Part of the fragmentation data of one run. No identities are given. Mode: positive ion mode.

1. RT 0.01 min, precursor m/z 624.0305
622.0280 [100%] / 558.0144 [5%] / 540.0054 [11%] / 477.9880 [5%] / 393.9697 [3%]

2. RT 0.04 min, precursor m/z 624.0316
622.0282 [100%] / 558.0143 [4%] / 540.0045 [12%] / 477.9882 [5%]

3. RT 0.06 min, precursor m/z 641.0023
637.9841 [27%] / 622.0524 [25%] / 603.0153 [34%] / 602.0192 [100%] / 582.0066 [24%] / 542.0097 [34%] / 519.9826 [17%] / 491.9609 [17%] / 436.7223 [24%] / 435.9740 [17%] / 415.4356 [27%] / 396.9100 [16%] / 373.9619 [16%] / 334.1540 [17%] / 331.9430 [16%] / 296.9978 [17%] / 290.9373 [18%] / 290.0218 [22%] / 288.9348 [17%] / 287.9546 [18%] / 273.9647 [16%] / 102.9883 [16%]

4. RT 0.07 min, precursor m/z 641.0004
619.9016 [12%] / 609.5884 [13%] / 603.0257 [23%] / 602.0242 [100%] / 600.2831 [17%] / 582.0125 [24%] / 560.2672 [12%] / 540.0062 [12%] / 518.0087 [12%] / 485.5591 [11%] / 455.9820 [14%] / 420.8606 [11%] / 411.7484 [11%] / 403.9831 [12%] / 394.1907 [11%] / 319.1910 [11%] / 300.9760 [13%] / 295.0324 [11%] / 270.9621 [11%] / 250.9112 [11%] / 248.2262 [10%] / 233.0325 [10%]

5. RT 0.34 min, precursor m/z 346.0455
293.9844 [4%] / 277.0970 [6%] / 265.9572 [5%] / 258.8198 [5%] / 248.9264 [5%] / 244.9652 [5%] / 229.9625 [5%] / 229.0410 [6%] / 226.9393 [5%] / 222.0278 [7%] / 205.9258 [5%] / 197.0584 [5%] / 190.0589 [4%] / 189.0040 [7%] / 180.9040 [11%] / 179.9823 [5%] / 169.9858 [5%] / 164.0056 [7%] / 137.0454 [16%] / 136.0615 [100%] / 120.9649 [5%] / 98.9785 [5%]

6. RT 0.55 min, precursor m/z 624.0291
622.0284 [100%] / 558.0140 [4%] / 540.0053 [13%] / 477.9879 [5%] / 475.9926 [4%] / 393.9695 [3%]

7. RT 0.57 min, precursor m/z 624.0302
622.0281 [100%] / 558.0147 [4%] / 540.0048 [12%] / 477.9885 [5%]

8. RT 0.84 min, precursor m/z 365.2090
333.1799 [23%] / 284.1260 [100%] / 263.1464 [25%] / 262.1414 [64%] / 256.1266 [27%] / 245.1112 [25%] / 244.1301 [32%] / 239.1148 [22%] / 238.1206 [28%] / 196.0788 [24%] / 185.1625 [55%] / 185.0898 [65%] / 169.0966 [22%] / 167.0825 [31%] / 157.0958 [75%] / 152.0549 [44%] / 147.1133 [68%] / 141.1004 [82%] / 141.0645 [24%] / 130.0850 [47%] / 129.1002 [31%] / 120.0790 [33%]

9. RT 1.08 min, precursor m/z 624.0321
622.0284 [100%] / 558.0135 [5%] / 540.0056 [12%] / 477.9885 [5%] / 393.9685 [3%]

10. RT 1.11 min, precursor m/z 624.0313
622.0281 [100%] / 558.0148 [4%] / 540.0029 [12%] / 477.9880 [4%]

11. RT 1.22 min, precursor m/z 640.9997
622.2878 [13%] / 620.8835 [12%] / 603.0391 [25%] / 602.0213 [100%] / 599.9862 [15%] / 582.0117 [14%] / 542.7599 [12%] / 538.0135 [12%] / 518.0024 [20%] / 516.9152 [13%] / 498.0099 [12%] / 497.9566 [13%] / 477.2628 [15%] / 435.9910 [12%] / 399.7862 [12%] / 393.9817 [15%] / 339.1901 [12%] / 332.6898 [13%] / 323.1324 [16%] / 265.0945 [13%] / 239.0686 [14%] / 197.1616 [15%]

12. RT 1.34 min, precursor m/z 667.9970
623.1370 [4%] / 623.0305 [25%] / 622.0262 [100%] / 603.0229 [4%] / 561.7997 [4%] / 545.8294 [4%] / 540.9857 [4%] / 540.0056 [14%] / 537.0349 [4%] / 488.7222 [4%] / 477.9901 [4%] / 440.0939 [5%] / 431.8618 [4%] / 413.9770 [4%] / 395.9672 [5%] / 355.9712 [4%] / 346.8939 [4%] / 312.0526 [4%] / 289.9450 [6%] / 270.9820 [4%] / 231.9160 [5%] / 152.0516 [4%]

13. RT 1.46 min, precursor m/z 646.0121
644.0054 [100%] / 602.0030 [10%] / 582.6943 [7%] / 555.9184 [8%] / 524.7591 [7%] / 506.8604 [7%] / 496.1726 [9%] / 459.5089 [8%] / 450.7879 [8%] / 439.4889 [10%] / 422.3196 [10%] / 422.2583 [8%] / 400.9808 [9%] / 398.8554 [7%] / 340.0152 [9%] / 337.2062 [8%] / 313.0444 [8%] / 290.1508 [7%] / 241.1347 [7%] / 204.0221 [7%] / 154.0509 [9%] / 152.0516 [7%]

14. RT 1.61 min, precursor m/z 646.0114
644.0062 [100%] / 623.0372 [8%] / 602.0012 [13%] / 587.9376 [7%] / 577.3832 [8%] / 571.0308 [10%] / 565.5936 [11%] / 531.1243 [8%] / 530.2120 [8%] / 500.9139 [8%] / 499.2894 [7%] / 475.7376 [11%] / 472.2149 [7%] / 464.9128 [8%] / 427.0278 [7%] / 416.0725 [9%] / 362.7961 [11%] / 360.7973 [7%] / 360.0643 [8%] / 350.8714 [9%] / 328.9899 [7%] / 188.9161 [7%]

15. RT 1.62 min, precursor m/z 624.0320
622.0285 [100%] / 558.0154 [4%] / 540.0044 [12%] / 477.9885 [4%] / 455.9871 [3%]

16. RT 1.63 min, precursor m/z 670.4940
664.0023 [12%] / 624.0334 [11%] / 623.0287 [42%] / 622.0243 [100%] / 602.0159 [20%] / 582.9944 [10%] / 579.4938 [10%] / 565.1821 [10%] / 545.5870 [11%] / 544.5926 [12%] / 540.0166 [12%] / 495.3882 [11%] / 482.7606 [9%] / 419.3922 [11%] / 393.9714 [13%] / 351.9571 [10%] / 310.9531 [11%] / 288.9147 [9%] / 248.9825 [14%] / 147.1177 [13%] / 125.9927 [11%] / 114.0840 [11%]

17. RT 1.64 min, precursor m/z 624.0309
622.0281 [100%] / 558.0131 [4%] / 540.0054 [12%] / 477.9880 [6%]

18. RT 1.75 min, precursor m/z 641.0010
603.0370 [45%] / 602.0135 [100%] / 582.0061 [37%] / 562.0146 [24%] / 533.3604 [25%] / 521.9816 [22%] / 482.3981 [22%] / 478.9858 [22%] / 458.7199 [22%] / 457.9828 [36%] / 445.0005 [22%] / 435.9783 [28%] / 428.8188 [31%] / 397.8027 [22%] / 395.0250 [22%] / 375.9305 [22%] / 363.3878 [25%] / 354.9579 [23%] / 352.9061 [24%] / 337.9997 [24%] / 334.9186 [23%] / 241.1069 [24%]

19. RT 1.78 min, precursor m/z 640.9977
622.0329 [20%] / 619.9646 [21%] / 603.0327 [26%] / 602.1085 [15%] / 602.0210 [100%] / 562.0176 [13%] / 547.2293 [13%] / 542.0038 [13%] / 539.9964 [13%] / 525.3975 [13%] / 522.8141 [13%] / 512.7740 [14%] / 488.0316 [14%] / 466.4377 [13%] / 425.7376 [15%] / 371.9627 [15%] / 353.9576 [14%] / 290.9412 [15%] / 277.9023 [18%] / 271.9755 [13%] / 206.9721 [18%] / 168.0424 [14%]

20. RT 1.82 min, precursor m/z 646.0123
646.0061 [13%] / 644.0056 [100%] / 582.0173 [10%] / 565.2485 [9%] / 545.9639 [8%] / 528.7240 [9%] / 509.8625 [8%] / 498.7563 [9%] / 484.7485 [9%] / 442.1756 [8%] / 425.8938 [8%] / 422.9785 [8%] / 408.7778 [7%] / 401.7465 [8%] / 392.9868 [7%] / 369.1699 [8%] / 360.9526 [7%] / 344.1047 [9%] / 298.9391 [7%] / 284.0808 [9%] / 179.0583 [8%] / 170.9912 [9%]

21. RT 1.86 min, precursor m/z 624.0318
622.0281 [100%] / 558.0135 [4%] / 540.0045 [13%] / 477.9885 [6%]

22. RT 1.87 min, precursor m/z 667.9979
624.0267 [5%] / 623.0310 [21%] / 622.0278 [100%] / 588.9274 [4%] / 540.0016 [15%] / 518.4547 [4%] / 512.4361 [4%] / 511.9001 [4%] / 500.9497 [4%] / 477.2322 [4%] / 475.9765 [6%] / 458.0060 [4%] / 432.1098 [4%] / 425.7704 [4%] / 411.9667 [4%] / 397.0847 [4%] / 393.9664 [4%] / 352.9436 [4%] / 331.9459 [4%] / 329.9582 [4%] / 222.9660 [5%] / 212.0769 [4%]

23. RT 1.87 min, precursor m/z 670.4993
647.0954 [9%] / 641.0148 [9%] / 624.0357 [13%] / 623.0333 [26%] / 622.0237 [100%] / 621.6075 [9%] / 602.0095 [13%] / 577.9287 [10%] / 558.0085 [9%] / 547.9372 [10%] / 540.0136 [13%] / 537.5006 [9%] / 492.3498 [9%] / 475.7247 [9%] / 468.0078 [9%] / 411.7365 [10%] / 329.9546 [11%] / 311.0409 [9%] / 310.6759 [13%] / 266.1451 [9%] / 244.1481 [9%] / 129.0989 [9%]

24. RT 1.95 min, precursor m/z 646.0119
646.0099 [7%] / 644.2533 [8%] / 644.0067 [100%] / 583.9440 [6%] / 574.1409 [6%] / 555.4680 [9%] / 546.1311 [6%] / 536.0989 [7%] / 486.8803 [7%] / 486.2964 [7%] / 475.0478 [7%] / 461.7942 [10%] / 444.3669 [6%] / 431.7872 [6%] / 416.7753 [9%] / 414.1267 [8%] / 412.8519 [8%] / 406.2947 [8%] / 342.2280 [6%] / 304.7827 [9%] / 222.0605 [6%] / 152.0540 [6%]

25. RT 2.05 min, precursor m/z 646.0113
644.0067 [100%] / 623.0525 [9%] / 622.0395 [11%] / 582.0172 [8%] / 554.8304 [8%] / 542.5558 [10%] / 531.9643 [11%] / 508.2728 [8%] / 506.9949 [9%] / 504.2337 [9%] / 503.1394 [8%] / 496.9449 [7%] / 495.4552 [10%] / 424.9003 [8%] / 408.7134 [10%] / 360.8542 [8%] / 341.2347 [10%] / 282.9983 [7%] / 247.2427 [8%] / 231.0046 [7%] / 170.9262 [9%] / 136.0650 [8%]

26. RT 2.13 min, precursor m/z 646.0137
644.0070 [100%] / 623.0278 [11%] / 622.0210 [16%] / 567.2753 [9%] / 529.4379 [12%] / 516.7340 [10%] / 469.3564 [9%] / 465.8059 [9%] / 464.8700 [10%] / 451.2358 [9%] / 425.6636 [11%] / 418.6507 [9%] / 404.8518 [9%] / 398.9468 [9%] / 392.8485 [9%] / 384.8934 [9%] / 330.1570 [9%] / 307.9527 [10%] / 269.1013 [9%] / 256.7838 [9%] / 150.0751 [10%] / 136.0580 [10%]

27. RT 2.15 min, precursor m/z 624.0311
622.0278 [100%] / 558.0143 [5%] / 540.0042 [12%] / 477.9879 [5%] / 475.9924 [4%] / 393.9689 [3%]

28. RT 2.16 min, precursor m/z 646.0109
644.0020 [100%] / 636.8287 [8%] / 635.7693 [7%] / 633.6935 [9%] / 588.1452 [8%] / 541.8512 [7%] / 526.6207 [7%] / 509.0986 [8%] / 503.5143 [7%] / 492.8930 [7%] / 477.9715 [12%] / 472.4875 [7%] / 470.8973 [8%] / 469.9645 [7%] / 467.7667 [7%] / 436.9596 [7%] / 431.9360 [7%] / 393.9775 [7%] / 354.9879 [7%] / 298.1550 [7%] / 173.1313 [7%] / 112.0502 [8%]

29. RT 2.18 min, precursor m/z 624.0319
622.0287 [100%] / 558.0153 [4%] / 540.0052 [12%] / 477.9875 [5%]

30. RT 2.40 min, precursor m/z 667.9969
623.0226 [14%] / 622.0265 [100%] / 602.0131 [13%] / 545.7219 [5%] / 539.9980 [14%] / 503.2420 [5%] / 498.0097 [5%] / 475.9982 [5%] / 447.8306 [5%] / 438.1837 [5%] / 431.1795 [6%] / 396.8111 [5%] / 385.4363 [5%] / 329.9546 [5%] / 311.1637 [5%] / 290.9548 [5%] / 288.0798 [7%] / 214.9151 [5%] / 175.9638 [7%] / 173.0062 [5%] / 169.0992 [5%] / 147.1105 [5%]

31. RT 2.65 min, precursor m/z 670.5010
623.0343 [30%] / 622.0262 [100%] / 602.0220 [16%] / 560.4182 [13%] / 549.3636 [14%] / 541.6706 [11%] / 539.7732 [11%] / 538.0083 [12%] / 516.8879 [12%] / 510.8470 [12%] / 503.9834 [16%] / 451.8660 [11%] / 444.4676 [11%] / 398.8157 [14%] / 342.0955 [11%] / 312.1545 [13%] / 290.9378 [12%] / 286.0801 [12%] / 270.3303 [13%] / 260.8854 [12%] / 226.0434 [13%] / 181.1013 [12%]

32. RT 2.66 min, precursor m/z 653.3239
653.3262 [100%] / 635.3151 [20%] / 622.0254 [21%] / 609.2908 [11%] / 608.9010 [10%] / 602.0287 [10%] / 585.0026 [11%] / 538.0591 [10%] / 525.2698 [11%] / 514.3436 [13%] / 504.7700 [12%] / 490.7172 [13%] / 461.2091 [14%] / 426.9992 [11%] / 360.1886 [15%] / 354.9767 [10%] / 346.1381 [17%] / 332.1603 [16%] / 300.9140 [11%] / 259.1075 [16%] / 213.1157 [18%] / 175.1169 [10%]

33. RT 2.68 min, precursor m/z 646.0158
646.0069 [13%] / 644.3846 [10%] / 644.0086 [100%] / 622.0168 [10%] / 595.9418 [9%] / 563.3006 [15%] / 561.7476 [10%] / 561.2245 [11%] / 559.2551 [9%] / 528.8519 [9%] / 484.1658 [11%] / 457.1655 [11%] / 442.1712 [9%] / 388.0391 [9%] / 387.1731 [9%] / 368.9213 [9%] / 361.9325 [10%] / 330.9278 [9%] / 276.1135 [9%] / 213.0838 [8%] / 201.0284 [11%] / 185.0923 [9%]

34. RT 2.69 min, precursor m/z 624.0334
622.0277 [100%] / 558.0155 [4%] / 540.0040 [12%] / 477.9874 [4%] / 393.9698 [3%]

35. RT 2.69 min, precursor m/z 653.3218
653.3220 [100%] / 643.9979 [10%] / 635.3267 [23%] / 611.2969 [13%] / 609.2914 [12%] / 602.0221 [15%] / 520.0101 [10%] / 471.2382 [11%] / 377.2072 [11%] / 360.1913 [19%] / 332.1599 [16%] / 277.1147 [14%] / 272.0969 [10%] / 260.1122 [12%] / 259.1085 [17%] / 195.1128 [10%] / 186.0901 [10%] / 185.0923 [13%] / 183.0267 [10%] / 175.1200 [18%] / 121.0842 [16%] / 120.0808 [46%]

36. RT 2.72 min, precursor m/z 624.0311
622.0282 [100%] / 540.0049 [12%] / 477.9877 [4%] / 475.9919 [3%]

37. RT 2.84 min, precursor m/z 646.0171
644.0084 [100%] / 603.0245 [13%] / 595.6599 [19%] / 564.5388 [17%] / 506.1615 [13%] / 499.8589 [14%] / 499.5609 [15%] / 481.0615 [13%] / 470.9358 [15%] / 462.8726 [14%] / 453.6954 [18%] / 432.1884 [13%] / 397.1719 [15%] / 361.8378 [13%] / 358.8080 [14%] / 324.1491 [14%] / 232.2585 [18%] / 208.1075 [13%] / 183.1587 [14%] / 164.9913 [16%] / 136.0626 [14%] / 112.0460 [13%]

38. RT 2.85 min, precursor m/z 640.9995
639.3625 [17%] / 637.9995 [21%] / 619.9414 [15%] / 604.0193 [16%] / 603.0177 [39%] / 602.0231 [100%] / 601.6104 [16%] / 582.0164 [19%] / 569.1255 [17%] / 539.9962 [20%] / 534.7034 [15%] / 519.9556 [16%] / 501.5423 [16%] / 481.0964 [20%] / 476.0199 [14%] / 462.1706 [16%] / 457.9573 [14%] / 455.9960 [20%] / 400.2159 [16%] / 178.0531 [16%] / 171.9528 [16%] / 147.1080 [16%]

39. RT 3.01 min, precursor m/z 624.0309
622.0284 [100%] / 558.0159 [5%] / 540.0046 [13%] / 477.9877 [4%] / 393.9692 [3%]

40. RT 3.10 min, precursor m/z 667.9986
623.0281 [15%] / 622.0269 [100%] / 612.2843 [7%] / 610.3160 [6%] / 603.1196 [6%] / 602.0134 [12%] / 573.9451 [7%] / 540.0125 [8%] / 539.8932 [6%] / 512.8009 [6%] / 498.0984 [6%] / 477.9923 [15%] / 457.2249 [7%] / 415.9754 [6%] / 411.8374 [6%] / 364.1697 [7%] / 350.9124 [6%] / 346.1380 [6%] / 308.9873 [6%] / 308.1168 [6%] / 157.1017 [8%] / 155.0818 [6%]

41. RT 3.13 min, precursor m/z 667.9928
665.4545 [7%] / 623.0225 [32%] / 622.0329 [100%] / 602.0276 [7%] / 542.6993 [9%] / 540.9991 [11%] / 540.0049 [12%] / 500.0103 [7%] / 497.6943 [7%] / 485.2436 [8%] / 482.8458 [8%] / 477.9904 [12%] / 468.7228 [7%] / 429.1940 [9%] / 372.2314 [7%] / 356.4103 [9%] / 315.8964 [8%] / 306.9547 [7%] / 287.9446 [7%] / 212.1145 [7%] / 139.0880 [7%] / 122.0717 [7%]

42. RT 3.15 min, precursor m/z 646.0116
646.0107 [22%] / 644.0122 [100%] / 638.2206 [10%] / 622.0400 [12%] / 606.9380 [11%] / 603.0336 [12%] / 546.5916 [11%] / 533.4064 [11%] / 523.5197 [11%] / 516.7883 [11%] / 464.7070 [10%] / 432.8051 [13%] / 397.1005 [12%] / 392.7259 [10%] / 380.8352 [10%] / 362.7962 [10%] / 337.2097 [17%] / 321.0677 [13%] / 282.1351 [10%] / 131.0783 [15%] / 116.0717 [12%] / 105.0670 [10%]

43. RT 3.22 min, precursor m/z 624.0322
622.0287 [100%] / 558.0144 [4%] / 540.0049 [11%] / 477.9879 [5%]

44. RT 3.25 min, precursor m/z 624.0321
622.0283 [100%] / 558.0152 [4%] / 540.0049 [11%] / 477.9882 [5%] / 475.9936 [3%]

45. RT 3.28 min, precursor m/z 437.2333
437.2338 [100%] / 428.0607 [8%] / 410.7193 [8%] / 396.7832 [7%] / 388.8744 [8%] / 370.8694 [9%] / 332.8892 [9%] / 315.9246 [10%] / 310.6898 [9%] / 272.1461 [8%] / 267.0190 [8%] / 226.1241 [7%] / 198.1659 [8%] / 190.1299 [8%] / 190.0146 [7%] / 183.1153 [8%] / 164.9223 [8%] / 159.9759 [8%] / 155.9861 [10%] / 136.0729 [8%] / 98.0599 [9%] / 97.0672 [11%]

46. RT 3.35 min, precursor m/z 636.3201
633.3155 [13%] / 602.3513 [10%] / 536.2767 [11%] / 535.2681 [11%] / 502.2755 [17%] / 473.2270 [14%] / 437.1927 [11%] / 392.7092 [12%] / 350.2045 [13%] / 332.1722 [10%] / 295.1376 [13%] / 283.1341 [10%] / 265.1277 [22%] / 235.1214 [14%] / 213.0864 [13%] / 207.1205 [11%] / 203.1015 [100%] / 185.0923 [16%] / 155.0793 [21%] / 127.0852 [25%] / 110.0700 [10%] / 101.0697 [10%]

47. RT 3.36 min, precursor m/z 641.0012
620.9578 [44%] / 617.9674 [60%] / 607.1344 [60%] / 603.0200 [70%] / 602.0240 [100%] / 599.9508 [61%] / 582.0159 [66%] / 542.0015 [53%] / 536.3109 [44%] / 518.0126 [66%] / 500.5178 [46%] / 481.3061 [55%] / 445.2988 [42%] / 431.3658 [50%] / 341.0730 [42%] / 329.9836 [45%] / 288.9384 [43%] / 258.1826 [49%] / 204.1052 [71%] / 203.1033 [97%] / 197.1336 [46%] / 129.1035 [46%]

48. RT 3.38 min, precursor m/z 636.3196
601.3270 [11%] / 535.2665 [15%] / 502.2704 [22%] / 500.2185 [13%] / 473.2318 [11%] / 472.2274 [14%] / 450.2135 [13%] / 428.2361 [11%] / 389.1919 [10%] / 283.1395 [11%] / 265.1307 [11%] / 235.1163 [11%] / 226.1215 [11%] / 212.1059 [15%] / 204.1048 [21%] / 203.1020 [100%] / 185.1609 [10%] / 185.0933 [11%] / 155.0809 [25%] / 127.0855 [26%] / 110.0704 [17%] / 101.0671 [12%]

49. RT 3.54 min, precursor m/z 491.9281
456.3175 [20%] / 414.2310 [28%] / 396.2221 [26%] / 325.1498 [22%] / 290.0967 [21%] / 283.1322 [18%] / 281.2071 [23%] / 272.0840 [32%] / 270.1799 [19%] / 244.1642 [100%] / 226.1537 [28%] / 224.1005 [24%] / 215.0999 [18%] / 207.1174 [23%] / 203.0625 [32%] / 199.0664 [20%] / 187.1058 [19%] / 171.1145 [23%] / 147.1106 [22%] / 129.1012 [33%] / 126.0508 [28%] / 102.0520 [25%]

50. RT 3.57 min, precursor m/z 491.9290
472.2036 [17%] / 414.2798 [15%] / 414.2402 [20%] / 396.2247 [20%] / 389.1682 [14%] / 370.1700 [30%] / 357.2475 [20%] / 301.1498 [18%] / 290.0977 [28%] / 283.1378 [37%] / 272.0892 [29%] / 250.0800 [15%] / 245.1683 [16%] / 244.1647 [100%] / 243.1532 [17%] / 226.1541 [30%] / 217.0818 [23%] / 196.1048 [16%] / 175.0692 [18%] / 145.0580 [20%] / 130.0895 [17%] / 129.1018 [62%]

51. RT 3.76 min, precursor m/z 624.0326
622.0291 [100%] / 558.0152 [4%] / 540.0045 [13%] / 477.9886 [4%]

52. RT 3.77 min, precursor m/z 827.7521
822.3832 [7%] / 774.1487 [7%] / 773.8987 [10%] / 601.2956 [6%] / 443.2320 [7%] / 442.2242 [7%] / 373.1742 [8%] / 355.1600 [8%] / 344.1230 [12%] / 313.1862 [7%] / 258.1069 [8%] / 244.1284 [21%] / 240.1347 [21%] / 226.1182 [30%] / 217.0815 [13%] / 216.1331 [7%] / 213.0878 [10%] / 187.0698 [12%] / 185.0919 [10%] / 183.1494 [12%] / 130.1044 [7%] / 129.1016 [100%]

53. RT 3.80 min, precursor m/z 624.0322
622.0288 [100%] / 558.0157 [4%] / 540.0052 [11%] / 477.9897 [5%]

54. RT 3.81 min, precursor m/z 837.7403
829.3619 [19%] / 820.9861 [17%] / 820.1028 [17%] / 787.3270 [17%] / 695.3555 [18%] / 649.3326 [21%] / 540.2805 [18%] / 480.2285 [19%] / 388.6590 [17%] / 369.9276 [18%] / 355.1624 [24%] / 326.1195 [18%] / 247.0739 [22%] / 245.1241 [21%] / 244.1243 [31%] / 240.1307 [53%] / 226.1204 [32%] / 216.1355 [32%] / 213.0834 [38%] / 185.0940 [22%] / 183.1479 [34%] / 129.1017 [100%]

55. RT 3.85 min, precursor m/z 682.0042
658.3630 [10%] / 628.3044 [10%] / 623.0405 [11%] / 623.0074 [14%] / 622.0301 [100%] / 602.0375 [11%] / 552.9521 [10%] / 522.2091 [10%] / 503.6796 [12%] / 480.8870 [10%] / 468.0681 [13%] / 436.7725 [14%] / 401.2399 [10%] / 390.9220 [12%] / 354.6844 [10%] / 301.0798 [10%] / 254.1141 [10%] / 222.1257 [10%] / 199.1113 [10%] / 184.1594 [10%] / 159.0902 [22%] / 129.0981 [18%]

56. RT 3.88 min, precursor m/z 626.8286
625.0829 [8%] / 625.0267 [23%] / 624.0324 [100%] / 623.0309 [20%] / 566.9103 [6%] / 559.0150 [7%] / 542.0078 [10%] / 477.9857 [13%] / 442.2274 [8%] / 395.9770 [7%] / 352.1461 [7%] / 269.1339 [7%] / 265.1158 [11%] / 242.1339 [7%] / 238.1269 [7%] / 237.1221 [26%] / 218.0953 [7%] / 185.0906 [9%] / 157.1050 [8%] / 136.0742 [8%] / 131.1216 [6%] / 129.1023 [13%]

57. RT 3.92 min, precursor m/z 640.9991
620.3429 [18%] / 603.0299 [21%] / 602.0176 [100%] / 587.3491 [21%] / 583.2757 [22%] / 582.0126 [27%] / 477.1626 [20%] / 473.1974 [35%] / 471.2296 [22%] / 416.7553 [19%] / 409.0674 [18%] / 351.8638 [19%] / 314.6702 [18%] / 313.1856 [25%] / 293.1315 [20%] / 269.0817 [18%] / 243.1442 [20%] / 200.1123 [19%] / 173.1212 [20%] / 132.1057 [19%] / 129.1030 [28%] / 102.0513 [18%]

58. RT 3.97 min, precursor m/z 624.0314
624.0324 [4%] / 622.0284 [100%] / 558.0155 [6%] / 540.0051 [12%] / 477.9884 [5%]

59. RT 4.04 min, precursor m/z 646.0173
644.0061 [100%] / 622.0394 [16%] / 617.9808 [12%] / 593.5829 [10%] / 586.6645 [11%] / 558.7798 [12%] / 495.2067 [10%] / 480.2544 [11%] / 463.7294 [12%] / 433.6751 [12%] / 413.6894 [10%] / 336.6765 [12%] / 335.1263 [11%] / 246.1080 [11%] / 241.0808 [12%] / 201.1469 [11%] / 201.0792 [10%] / 199.1871 [11%] / 197.0637 [11%] / 115.0832 [10%] / 112.0861 [11%] / 102.0554 [13%]

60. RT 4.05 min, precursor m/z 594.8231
575.2288 [19%] / 574.3795 [17%] / 565.2864 [22%] / 550.2739 [18%] / 481.7735 [18%] / 481.0442 [19%] / 452.7508 [19%] / 392.2099 [18%] / 378.1838 [22%] / 321.6922 [17%] / 315.6631 [18%] / 270.1570 [18%] / 268.1196 [20%] / 255.1086 [17%] / 242.1434 [24%] / 211.1620 [21%] / 201.1431 [23%] / 200.1398 [100%] / 199.0692 [17%] / 190.0859 [18%] / 172.0834 [17%] / 129.0996 [40%]

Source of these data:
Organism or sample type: Homo sapiens
Acquired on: maXis
Sample: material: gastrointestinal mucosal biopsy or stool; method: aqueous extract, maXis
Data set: Human dataset
